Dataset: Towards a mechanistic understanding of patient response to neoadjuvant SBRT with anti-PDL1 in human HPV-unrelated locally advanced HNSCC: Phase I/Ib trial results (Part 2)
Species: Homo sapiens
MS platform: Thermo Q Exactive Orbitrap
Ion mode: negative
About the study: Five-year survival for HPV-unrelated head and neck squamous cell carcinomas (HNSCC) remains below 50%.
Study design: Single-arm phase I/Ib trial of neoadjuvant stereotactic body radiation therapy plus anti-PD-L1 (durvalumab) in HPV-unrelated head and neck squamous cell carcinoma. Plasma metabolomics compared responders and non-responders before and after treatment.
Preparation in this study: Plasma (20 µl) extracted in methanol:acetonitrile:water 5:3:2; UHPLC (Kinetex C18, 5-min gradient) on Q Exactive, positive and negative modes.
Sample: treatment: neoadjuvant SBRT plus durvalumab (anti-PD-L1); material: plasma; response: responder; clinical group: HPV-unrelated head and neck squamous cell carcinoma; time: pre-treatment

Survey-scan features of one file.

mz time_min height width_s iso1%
281.176 1.90 1.4e4 2 -
255.114 1.90 1.3e4 3 -
327.218 1.90 9.7e3 6 -
566.347 1.91 7.9e4 3 30
201.149 1.91 6.0e4 3 -
263.129 1.91 5.8e4 2 -
580.362 1.92 2.9e4 4 -
315.181 1.92 2.7e4 3 -
585.352 1.92 7.6e3 8 -
311.118 1.92 7.4e3 7 -
219.105 1.93 7.8e4 2 -
235.082 1.93 5.7e4 2 -
556.324 1.93 1.9e4 2 -
168.029 1.93 1.4e4 3 -
125.096 1.93 1.0e4 5 -
311.186 1.93 9.8e3 4 -
733.550 1.93 9.5e3 5 -
746.554 1.93 9.1e3 10 -
832.607 1.93 8.9e3 12 -
855.659 1.93 8.6e3 6 -
403.289 1.93 8.6e3 8 -
719.535 1.93 8.3e3 10 -
800.545 1.93 7.9e3 9 -
371.084 1.93 5.9e3 3 -
333.207 1.94 1.8e5 2 -
351.203 1.94 1.8e5 11 20
595.289 1.94 1.0e5 2 -
150.001 1.94 9.0e4 2 -
453.271 1.94 8.0e4 15 28
816.577 1.94 7.2e4 10 50
365.164 1.94 6.9e4 12 20
747.566 1.94 6.4e4 11 46
828.576 1.94 5.4e4 13 47
826.561 1.94 5.2e4 14 54
283.264 1.94 4.4e4 13 -
761.582 1.94 3.3e4 7 53
840.576 1.94 2.2e4 10 56
241.181 1.94 2.0e4 3 -
788.545 1.94 1.9e4 12 -
79.955 1.94 1.3e4 3 -
850.561 1.94 1.3e4 11 53
482.255 1.94 1.3e4 6 -
868.608 1.94 1.2e4 6 53
281.248 1.94 1.1e4 7 -
856.602 1.94 7.5e3 9 -
313.202 1.94 7.3e3 6 -
773.582 1.94 7.2e3 10 -
802.561 1.95 1.6e5 14 48
255.160 1.95 6.9e4 3 -
256.192 1.95 6.6e4 2 -
429.180 1.95 2.8e4 12 27
357.123 1.95 2.7e4 11 -
842.591 1.95 2.5e4 6 40
242.148 1.95 1.9e4 3 -
221.103 1.95 1.7e4 9 -
792.532 1.95 1.5e4 13 54
468.289 1.95 1.4e4 12 -
407.265 1.95 1.3e4 15 -
323.169 1.95 1.3e4 2 -
377.290 1.95 1.2e4 14 -
759.566 1.95 1.1e4 6 -
391.306 1.95 9.7e3 9 -
444.142 1.95 7.9e3 7 -
412.171 1.95 6.7e3 5 -
271.228 1.95 6.7e3 6 -
864.577 1.95 6.6e3 3 -
161.913 1.95 6.4e3 5 -
737.539 1.95 5.9e3 3 -
129.091 1.95 1.1e5 4 -
279.164 1.95 4.8e4 3 -
290.197 1.95 2.8e4 2 -
249.113 1.95 2.6e4 2 -
183.010 1.95 1.1e4 4 -
309.174 1.96 1.0e5 2 -
141.091 1.96 8.7e4 2 -
152.034 1.96 3.1e4 2 -
272.187 1.96 1.9e4 2 -
223.133 1.96 1.2e4 5 -
530.302 1.97 1.1e5 4 23
305.216 1.97 9.2e4 2 -
215.165 1.97 9.2e4 2 -
480.309 1.97 5.9e4 6 21
353.200 1.97 5.7e4 3 -
597.305 1.97 4.9e4 2 -
433.236 1.97 1.7e4 2 -
608.318 1.97 1.5e4 3 -
522.284 1.97 7.0e3 2 -
557.321 1.98 3.3e4 5 -
612.261 1.98 1.8e4 4 44
199.133 1.99 1.2e5 6 10
112.987 1.99 4.3e4 6 -
313.120 1.99 2.3e4 3 -
285.207 1.99 1.6e4 5 -
319.231 1.99 1.5e4 2 -
323.190 1.99 1.4e4 3 -
270.208 2.00 6.0e4 2 -
307.195 2.00 1.6e4 2 -
367.214 2.00 1.0e4 10 -
257.176 2.00 9.6e4 2 16
213.149 2.00 5.3e4 6 -
